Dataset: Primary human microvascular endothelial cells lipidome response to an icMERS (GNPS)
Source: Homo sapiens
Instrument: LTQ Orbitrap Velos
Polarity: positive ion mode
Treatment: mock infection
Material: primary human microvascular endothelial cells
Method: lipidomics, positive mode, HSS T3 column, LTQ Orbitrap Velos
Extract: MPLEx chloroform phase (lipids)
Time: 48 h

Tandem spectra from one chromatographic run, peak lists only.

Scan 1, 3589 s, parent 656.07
**minor, 4–15 %** 297.3326	203.1627	145.0826	201.2061	267.2892	185.1956	639.7925	567.7106	367.4056
**major, 15–50 %** 341.2764	599.5275
**dominant, > 50 %** 637.6669	371.3706	638.6745

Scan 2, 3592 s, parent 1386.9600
**trace, ≤ 4 %** 1022.8251	1021.9053	1369.2664	1182.9762	1328.9338	1091.9984	323.0592	966.6908	1090.8690	1351.9413	589.5985
**minor, 4–15 %** 1020.8702	1183.8289
**dominant, > 50 %** 1386.9703

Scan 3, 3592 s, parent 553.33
**trace, ≤ 4 %** 383.1392
**minor, 4–15 %** 385.1460	384.1433	553.3341	439.2012
**major, 15–50 %** 440.2052	496.2683
**dominant, > 50 %** 497.2708	441.2085

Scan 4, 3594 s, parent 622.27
**minor, 4–15 %** 594.8157	590.8439	562.6408	587.7225	324.3189	564.9929	465.5653	297.3393
**major, 15–50 %** 603.7072	575.6890	566.5809
**dominant, > 50 %** 604.6607	605.4990	574.6544

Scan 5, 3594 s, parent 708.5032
**trace, ≤ 4 %** 439.2018
**major, 15–50 %** 663.4520
**dominant, > 50 %** 551.3275	607.3898	495.2645

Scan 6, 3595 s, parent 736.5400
**trace, ≤ 4 %** 292.2969	295.3183	663.4490
**minor, 4–15 %** 228.2031	186.0770	551.3219	607.3892
**major, 15–50 %** 266.2836	185.0766	227.1999	294.3145
**dominant, > 50 %** 184.0730

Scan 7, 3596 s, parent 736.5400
**minor, 4–15 %** 718.7299	294.3275	185.1452	283.3138	719.7083	607.5980	717.8428
**major, 15–50 %** 184.0534	266.2516	227.2069	551.5269	595.7112	228.1798
**dominant, > 50 %** 663.5118

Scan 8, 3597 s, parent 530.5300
**trace, ≤ 4 %** 480.4407	477.7620	123.1171	421.4511	205.1066	189.2415	507.0456	326.0529
**minor, 4–15 %** 110.0598	495.2427	109.1003
**major, 15–50 %** 404.3515	236.2000
**dominant, > 50 %** 264.2679

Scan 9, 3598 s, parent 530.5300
**trace, ≤ 4 %** 425.4989	298.2602
**minor, 4–15 %** 405.3927	495.6716	487.1474	502.5293	475.4701	458.3549	389.3546
**major, 15–50 %** 236.2206	512.5779	513.5516
**dominant, > 50 %** 404.3841	264.2543

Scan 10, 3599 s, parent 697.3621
**minor, 4–15 %** 678.6898
**major, 15–50 %** 340.0920	679.6741	305.3260
**dominant, > 50 %** 323.2625	680.3416

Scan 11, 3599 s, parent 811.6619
**minor, 4–15 %** 670.7223	751.6505	752.6702
**major, 15–50 %** 793.7847
**dominant, > 50 %** 184.0578

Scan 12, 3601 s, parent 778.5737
**trace, ≤ 4 %** 390.3723
**minor, 4–15 %** 418.2987	637.5519
**major, 15–50 %** 387.3350	760.6295
**dominant, > 50 %** 392.2910

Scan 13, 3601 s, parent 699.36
**minor, 4–15 %** 342.1076	305.3419	340.0577	341.0782	680.7545	307.3745
**major, 15–50 %** 325.3654	324.3948
**dominant, > 50 %** 682.2761	323.3474

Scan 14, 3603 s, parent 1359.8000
**minor, 4–15 %** 1341.9119	791.7054	789.7067	798.7936	1325.0861
**major, 15–50 %** 1157.8395
**dominant, > 50 %** 994.8261	995.7789	1156.8855

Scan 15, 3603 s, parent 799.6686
**minor, 4–15 %** 185.0447	757.5644	659.6611
**major, 15–50 %** 782.7211
**dominant, > 50 %** 184.0502

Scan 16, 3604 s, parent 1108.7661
**minor, 4–15 %** 264.2687	228.2022	753.4286	457.7064	1049.2324	476.5113	157.8240	470.2572	671.0308	998.9014	694.8393
**major, 15–50 %** 283.2613
**dominant, > 50 %** 227.1999	255.2313

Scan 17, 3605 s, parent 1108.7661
**trace, ≤ 4 %** 586.6570	784.6552	946.0971
**minor, 4–15 %** 622.6192	766.7794
**major, 15–50 %** 928.7462	946.7882
**dominant, > 50 %** 1090.8026	604.6232

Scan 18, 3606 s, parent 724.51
**trace, ≤ 4 %** 666.6051	680.8239
**minor, 4–15 %** 664.6247	707.6481	340.3307	681.6428	663.6620
**major, 15–50 %** 665.5376	668.5680	706.6490	311.2911	361.3427	667.5855
**dominant, > 50 %** 364.2834

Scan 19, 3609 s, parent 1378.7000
**major, 15–50 %** 1012.9358	810.7808	771.9155	812.6959	838.7965	813.7994	748.5105	1002.1030	755.4963	1219.6410	842.1504	1349.3671
**dominant, > 50 %** 1176.9254	1014.9142

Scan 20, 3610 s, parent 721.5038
**trace, ≤ 4 %** 703.0376	579.6744	589.7083
**minor, 4–15 %** 704.8522	703.8215	686.6405	482.5309	185.1393	663.6653	664.7327
**major, 15–50 %** 580.6309
**dominant, > 50 %** 184.1414

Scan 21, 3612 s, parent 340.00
**trace, ≤ 4 %** 216.9887	263.0108	124.0223	248.0112
**minor, 4–15 %** 196.9829	218.9844	91.0081	230.0203	121.0188	105.0238	104.0159
**dominant, > 50 %** 130.9911	340.0040	276.0421

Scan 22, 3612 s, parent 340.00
**trace, ≤ 4 %** 216.2635
**minor, 4–15 %** 265.2841	131.0740	197.0687	254.1528	281.3152	322.3984	323.2967
**major, 15–50 %** 263.0403	219.0952	104.0708
**dominant, > 50 %** 276.0458

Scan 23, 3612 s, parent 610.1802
**minor, 4–15 %** 222.0841	282.0506	286.0088	299.0610	266.9982	300.0611	239.0946
**major, 15–50 %** 221.0838	285.0089	149.0445	281.0505	401.9840
**dominant, > 50 %** 356.0695	355.0693

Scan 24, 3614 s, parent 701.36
**minor, 4–15 %** 342.0126	641.6628	326.3643	342.9812	305.3607	645.5164	344.0066	341.3325	643.6721	327.2942
**major, 15–50 %** 324.3905	682.7873
**dominant, > 50 %** 684.3629	683.7111

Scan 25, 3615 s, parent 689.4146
**minor, 4–15 %** 632.9760	629.7229	631.8383	672.6793	680.5706	625.7377	577.6713	531.7560	643.8699	569.4609	615.5585
**major, 15–50 %** 633.6500	670.7548
**dominant, > 50 %** 671.7587

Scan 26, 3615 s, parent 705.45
**minor, 4–15 %** 649.6786	669.9175	645.8071	392.4395	673.8565	646.8203	520.6314	617.6113
**major, 15–50 %** 686.7788	184.0872	564.5300	647.7324	688.7146
**dominant, > 50 %** 687.7556

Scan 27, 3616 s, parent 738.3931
**minor, 4–15 %** 361.3447
**major, 15–50 %** 267.3336	695.7899	719.9644	721.6772	694.8275	665.6219	702.8895	551.5610	482.3499	664.5766
**dominant, > 50 %** 720.7473	378.3142	311.3425

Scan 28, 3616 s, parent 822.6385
**minor, 4–15 %** 763.6500	762.6943
**major, 15–50 %** 184.0311
**dominant, > 50 %** 681.6385

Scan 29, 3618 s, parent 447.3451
**trace, ≤ 4 %** 429.4646
**minor, 4–15 %** 288.2669	149.0516
**major, 15–50 %** 307.2029	85.0945
**dominant, > 50 %** 289.1486	141.1059

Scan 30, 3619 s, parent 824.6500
**trace, ≤ 4 %** 682.8190	185.0524
**minor, 4–15 %** 454.5307	455.4801	807.2413	765.5575
**major, 15–50 %** 683.6215
**dominant, > 50 %** 184.0233

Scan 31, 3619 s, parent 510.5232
**trace, ≤ 4 %** 311.2668	325.3179	454.2192
**minor, 4–15 %** 326.3571
**major, 15–50 %** 492.5763
**dominant, > 50 %** 493.5000

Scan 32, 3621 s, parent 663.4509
**minor, 4–15 %** 439.2018
**major, 15–50 %** 607.3897
**dominant, > 50 %** 495.2643	551.3273

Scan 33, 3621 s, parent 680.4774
**trace, ≤ 4 %** 385.0360	635.6856	594.1756
**minor, 4–15 %** 325.3134	646.7445
**major, 15–50 %** 662.6666
**dominant, > 50 %** 663.5598

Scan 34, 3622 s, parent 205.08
**major, 15–50 %** 122.1407
**dominant, > 50 %** 149.1329	163.1131	102.8713

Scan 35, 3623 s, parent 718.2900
**minor, 4–15 %** 379.2718	378.2529	478.4122	393.2833	392.3403	660.9144	405.4101	657.8188	701.6185	658.7047
**major, 15–50 %** 699.6583	700.7072
**dominant, > 50 %** 577.5624	184.0473

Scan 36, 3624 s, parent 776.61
**trace, ≤ 4 %** 385.2962	386.3189	653.6456
**minor, 4–15 %** 591.6957	392.3311	635.6686	758.7380	390.3315
**dominant, > 50 %** 184.0585	733.6071

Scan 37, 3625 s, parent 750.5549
**minor, 4–15 %** 731.8048	396.4865	733.5828
**major, 15–50 %** 565.6135	361.2379	387.3618	184.1176	609.7490	718.5931	607.6395
**dominant, > 50 %** 663.4429	390.3456	364.3013	732.6710

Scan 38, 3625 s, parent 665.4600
**trace, ≤ 4 %** 551.3271
**minor, 4–15 %** 495.2643	440.2065	441.2095	608.3930
**major, 15–50 %** 552.3310	609.3968
**dominant, > 50 %** 497.2712	553.3340	496.2685

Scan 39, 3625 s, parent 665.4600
**minor, 4–15 %** 553.3811	552.4039
**major, 15–50 %** 608.5260
**dominant, > 50 %** 609.4030

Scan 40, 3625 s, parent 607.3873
**trace, ≤ 4 %** 383.1392
**major, 15–50 %** 439.2021	551.3275
**dominant, > 50 %** 495.2645

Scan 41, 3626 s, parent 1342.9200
**minor, 4–15 %** 1141.0240	454.8877	324.1718
**major, 15–50 %** 719.7292	1283.2843	802.6772	1325.5779	1204.1869	1208.7388	1078.6764	816.5629	575.6935	766.8292
**dominant, > 50 %** 1324.7830

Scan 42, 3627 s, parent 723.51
**minor, 4–15 %** 373.1868	663.7043	599.6530	611.6661	371.0854	665.5461	372.1444	666.9112
**major, 15–50 %** 184.1445	704.7373
**dominant, > 50 %** 667.6335	705.8553	664.5311	706.6339

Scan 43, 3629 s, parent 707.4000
**minor, 4–15 %** 184.0927	688.9102	651.6837
**major, 15–50 %** 333.3974
**dominant, > 50 %** 690.3095	322.0098	351.3640

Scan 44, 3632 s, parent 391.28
**minor, 4–15 %** 373.3665	299.2887	293.3057	292.3342	317.3633	121.0951	95.0917	135.1314	205.2364
**major, 15–50 %** 113.1436	167.0380	260.9874
**dominant, > 50 %** 149.0147	279.1393

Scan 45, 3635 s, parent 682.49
**minor, 4–15 %** 626.5988	647.6954	664.0450	342.3675	341.4182	624.7189
**major, 15–50 %** 396.4205	395.3673	312.2918	665.6917	297.2272	646.4346
**dominant, > 50 %** 664.7036	311.2907

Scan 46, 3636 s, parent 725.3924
**minor, 4–15 %** 668.8863	666.6697	628.7222	366.3140	362.4139	585.5919
**major, 15–50 %** 669.6324	670.6547	709.6241	363.2982	365.2840
**dominant, > 50 %** 364.2499	708.6296	707.6364

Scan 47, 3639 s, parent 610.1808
**trace, ≤ 4 %** 344.9764
**minor, 4–15 %** 400.9838	149.0445	299.0610	266.9986	415.0358	239.0945	497.2710	147.0654	418.9938
**major, 15–50 %** 221.0839	285.0089	281.0505
**dominant, > 50 %** 355.0693

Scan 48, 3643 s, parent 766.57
**trace, ≤ 4 %** 184.0348	389.3925
**minor, 4–15 %** 378.2236	625.6033	392.2972
**major, 15–50 %** 361.2501	748.6123
**dominant, > 50 %** 406.3058

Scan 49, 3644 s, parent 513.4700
**trace, ≤ 4 %** 145.0979
**minor, 4–15 %** 495.5288	496.5202	219.1168	243.1401	457.4092	202.2231
**major, 15–50 %** 173.0730
**dominant, > 50 %** 201.1299

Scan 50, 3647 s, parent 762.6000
**trace, ≤ 4 %** 294.2819	638.6675
**minor, 4–15 %** 744.7964	185.0370
**major, 15–50 %** 577.5599	621.6370
**dominant, > 50 %** 184.0769

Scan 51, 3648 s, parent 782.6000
**minor, 4–15 %** 394.3000	389.3972	723.6121
**major, 15–50 %** 392.3340	391.3531	393.3189	390.3397	764.7010
**dominant, > 50 %** 641.6307

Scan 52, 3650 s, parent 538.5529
**trace, ≤ 4 %** 272.2942
**minor, 4–15 %** 323.3301	520.5434	300.3256
**major, 15–50 %** 538.5527
**dominant, > 50 %** 239.2366	267.2676

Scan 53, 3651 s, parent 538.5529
**minor, 4–15 %** 520.6263	272.3388	323.3450	521.3410
**major, 15–50 %** 300.3616
**dominant, > 50 %** 267.2964	239.2714

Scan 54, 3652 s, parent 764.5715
**trace, ≤ 4 %** 124.9993	579.5354
**minor, 4–15 %** 294.3145	295.3183	186.0770	365.3395
**major, 15–50 %** 185.0765
**dominant, > 50 %** 184.0728	102.1273

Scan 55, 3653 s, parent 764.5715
**trace, ≤ 4 %** 706.6936	704.7996
**minor, 4–15 %** 746.7009	623.5843	185.0699	721.8201	747.6901	745.9104	663.6683	186.1320
**major, 15–50 %** 184.0793	365.3910
**dominant, > 50 %** 579.6520

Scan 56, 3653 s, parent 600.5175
**trace, ≤ 4 %** 582.6741
**minor, 4–15 %** 411.4169
**dominant, > 50 %** 383.3661	439.4645

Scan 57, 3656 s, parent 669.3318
**minor, 4–15 %** 612.5887	312.3612	538.5810	284.3425	277.2995	611.8978
**major, 15–50 %** 652.3917	311.2922	283.2710	613.5499	650.6897	339.7508
**dominant, > 50 %** 651.7288	295.2724

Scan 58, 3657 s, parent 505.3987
**minor, 4–15 %** 488.5727	193.2448	449.3065	151.1640	486.7001	323.4014	337.3584	421.4563	109.1275	365.4365	123.1321	267.2049	459.5635
**dominant, > 50 %** 487.5665

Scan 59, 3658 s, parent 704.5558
**trace, ≤ 4 %** 392.9272
**minor, 4–15 %** 364.3099
**major, 15–50 %** 313.3214	686.7059
**dominant, > 50 %** 392.3175

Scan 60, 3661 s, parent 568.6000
**minor, 4–15 %** 549.6782	505.5897	267.3362	312.3729	268.2751
**major, 15–50 %** 551.6361
**dominant, > 50 %** 550.6851

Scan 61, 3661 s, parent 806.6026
**minor, 4–15 %** 320.3304	184.0730	391.3198	95.0850	121.1008	93.0694	390.2765	107.0851	135.1165	119.0852	109.1008
**major, 15–50 %** 417.3352	418.3067
**dominant, > 50 %** 389.3043

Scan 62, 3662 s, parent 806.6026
**trace, ≤ 4 %** 391.2557
**minor, 4–15 %** 665.6355	416.3192
**major, 15–50 %** 389.3326	390.2613	788.6190
**dominant, > 50 %** 418.3072

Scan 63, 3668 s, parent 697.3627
**minor, 4–15 %** 679.0369
**major, 15–50 %** 340.0195	305.3485
**dominant, > 50 %** 323.3432	680.2936

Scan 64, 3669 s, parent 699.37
**minor, 4–15 %** 475.5506	340.0507	641.8717	305.3518	353.3120	419.1841
**major, 15–50 %** 568.7266	325.3819	324.3262	680.8777	342.1610
**dominant, > 50 %** 681.8680	682.5491	323.3193

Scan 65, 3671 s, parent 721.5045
**minor, 4–15 %** 634.8655	580.7043	185.1550	375.2317	467.2014
**major, 15–50 %** 703.7180	371.1917	665.6188	663.7318	689.7306	676.6070	704.7237	662.8991
**dominant, > 50 %** 184.0962

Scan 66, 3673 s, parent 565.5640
**trace, ≤ 4 %** 509.2595	267.2987
**minor, 4–15 %** 548.5698
**major, 15–50 %** 327.3435	299.3383	547.5736	282.2837	310.3019
**dominant, > 50 %** 309.3524	281.3183

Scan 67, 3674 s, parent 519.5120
**major, 15–50 %** 97.1007	519.5136	151.1478	111.1164	183.1376	165.1634	113.0593	179.1791	165.1271	137.0957
**dominant, > 50 %** 109.1008	123.1165	137.1322	95.0850

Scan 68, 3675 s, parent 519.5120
**minor, 4–15 %** 379.3527	421.3938	365.3404	407.3580	337.2981	351.2849	323.2982	449.4992	483.4926	309.3729	463.3907
**major, 15–50 %** 435.3881	393.3462
**dominant, > 50 %** 501.5186

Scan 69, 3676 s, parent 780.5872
**trace, ≤ 4 %** 639.5784
**minor, 4–15 %** 762.5962
**major, 15–50 %** 389.3540
**dominant, > 50 %** 392.2755

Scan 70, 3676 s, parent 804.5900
**trace, ≤ 4 %** 120.9658	662.5534	663.5583
**minor, 4–15 %** 420.3230	761.5386	760.5311	164.0079	186.0772	322.3464
**major, 15–50 %** 185.0765
**dominant, > 50 %** 184.0730	385.2731

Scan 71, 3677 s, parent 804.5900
**trace, ≤ 4 %** 663.6273
**minor, 4–15 %** 760.6237	184.0645	761.6243	619.5925
**major, 15–50 %** 385.2798	786.5961
**dominant, > 50 %** 420.3212

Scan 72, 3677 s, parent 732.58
**minor, 4–15 %** 314.2765	365.2639	393.2950	364.2601	313.2732	591.5700	392.2913
**major, 15–50 %** 368.3232	340.2918	369.3261	367.3199	341.2949	339.2885
**dominant, > 50 %** 184.0730

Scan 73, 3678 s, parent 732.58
**major, 15–50 %** 368.3340	419.3024	184.0530	340.2901	369.3534	420.3180
**dominant, > 50 %** 365.2766	393.2909	714.6062	364.2590	392.3175	394.2875	591.5713	366.2657

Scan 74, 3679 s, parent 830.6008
**minor, 4–15 %** 185.0765	446.3381	91.0537	93.0693	119.0852	105.0695	124.9995	131.0851	95.0850	186.0772	107.0851
**major, 15–50 %** 385.2729	348.3617
**dominant, > 50 %** 184.0730

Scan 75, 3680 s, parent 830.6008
**trace, ≤ 4 %** 645.6461	689.6247
**major, 15–50 %** 385.2622	812.6918
**dominant, > 50 %** 446.3600

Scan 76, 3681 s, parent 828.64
**minor, 4–15 %** 810.8589	687.7064
**major, 15–50 %** 643.6636	785.6688	309.2729
**dominant, > 50 %** 184.0811

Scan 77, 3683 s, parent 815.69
**minor, 4–15 %** 186.0789
**major, 15–50 %** 797.7653	185.0695
**dominant, > 50 %** 184.0479

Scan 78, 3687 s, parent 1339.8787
**minor, 4–15 %** 1196.3025	1323.0486	1177.2382	1054.3890
**major, 15–50 %** 971.8099	774.9174	957.0102	632.6979	1136.9323	788.8233	772.6970	1178.0505
**dominant, > 50 %** 1322.1156	1118.9844

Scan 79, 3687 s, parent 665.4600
**trace, ≤ 4 %** 309.2780
**minor, 4–15 %** 497.2704	496.2681	551.3247
**major, 15–50 %** 552.3303	665.4586	608.3934
**dominant, > 50 %** 609.3957	553.3334

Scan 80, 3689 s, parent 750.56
**trace, ≤ 4 %** 124.9995
**minor, 4–15 %** 186.0771
**major, 15–50 %** 185.0764
**dominant, > 50 %** 184.0729

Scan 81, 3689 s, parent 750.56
**minor, 4–15 %** 186.0834	732.7583	364.3690
**major, 15–50 %** 626.7299	185.1079	390.2870
**dominant, > 50 %** 184.0751

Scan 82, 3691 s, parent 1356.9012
**major, 15–50 %** 789.8408	1058.4205	754.4687	748.8624	1327.1088	1265.6293	749.7935	772.2138	1296.8480	848.3630
**dominant, > 50 %** 760.7796	1338.8912	813.9049	761.7603

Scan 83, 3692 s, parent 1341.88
**major, 15–50 %** 874.8392	775.7089	1179.8621	958.8349	1138.9454	1120.8694	1119.6616	776.5792	746.6574	1128.4711	633.9011
**dominant, > 50 %** 748.7282	774.7551	1323.8044

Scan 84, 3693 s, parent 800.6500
**trace, ≤ 4 %** 185.0911	782.7585
**minor, 4–15 %** 657.6415
**major, 15–50 %** 658.6771
**dominant, > 50 %** 659.6332	184.0466

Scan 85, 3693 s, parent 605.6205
**minor, 4–15 %** 121.1008	165.1631	127.1113	135.1166	149.1320	107.0850
**major, 15–50 %** 151.1477	137.1322	125.1321
**dominant, > 50 %** 109.1008	95.0850	97.1007	123.1165	111.1164

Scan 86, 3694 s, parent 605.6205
**minor, 4–15 %** 137.1245	139.1518	153.0743	549.6262	561.6154	545.6802	559.7115
**major, 15–50 %** 193.1603	588.6282	569.6483	151.1361	265.2537	165.1769
**dominant, > 50 %** 587.6607

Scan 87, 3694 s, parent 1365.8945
**minor, 4–15 %** 998.7224	424.9382	330.9506	1084.4415	242.8241	163.0077	244.2335	888.7111	892.5970	819.8706	371.1055	592.6215
**major, 15–50 %** 184.0735
**dominant, > 50 %** 1365.8752

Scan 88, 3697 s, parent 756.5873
**minor, 4–15 %** 393.3302	444.3550	446.3896	339.3143	392.3152
**major, 15–50 %** 418.3389	364.2867	738.6746	367.3631	615.6210
**dominant, > 50 %** 390.2956

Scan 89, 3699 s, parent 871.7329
**minor, 4–15 %** 688.7402	689.7158	854.8858	811.7357	184.0775	633.5424	573.3116	815.7455	759.7867
**major, 15–50 %** 853.9174	685.7470
**dominant, > 50 %** 686.7509	813.7276	812.7163

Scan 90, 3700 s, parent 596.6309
**minor, 4–15 %** 560.6474
**major, 15–50 %** 579.6428
**dominant, > 50 %** 578.6271

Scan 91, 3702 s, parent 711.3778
**trace, ≤ 4 %** 565.6324
**minor, 4–15 %** 692.6316	655.5677	342.3518
**major, 15–50 %** 339.9930	319.3313
**dominant, > 50 %** 337.3317	694.2286
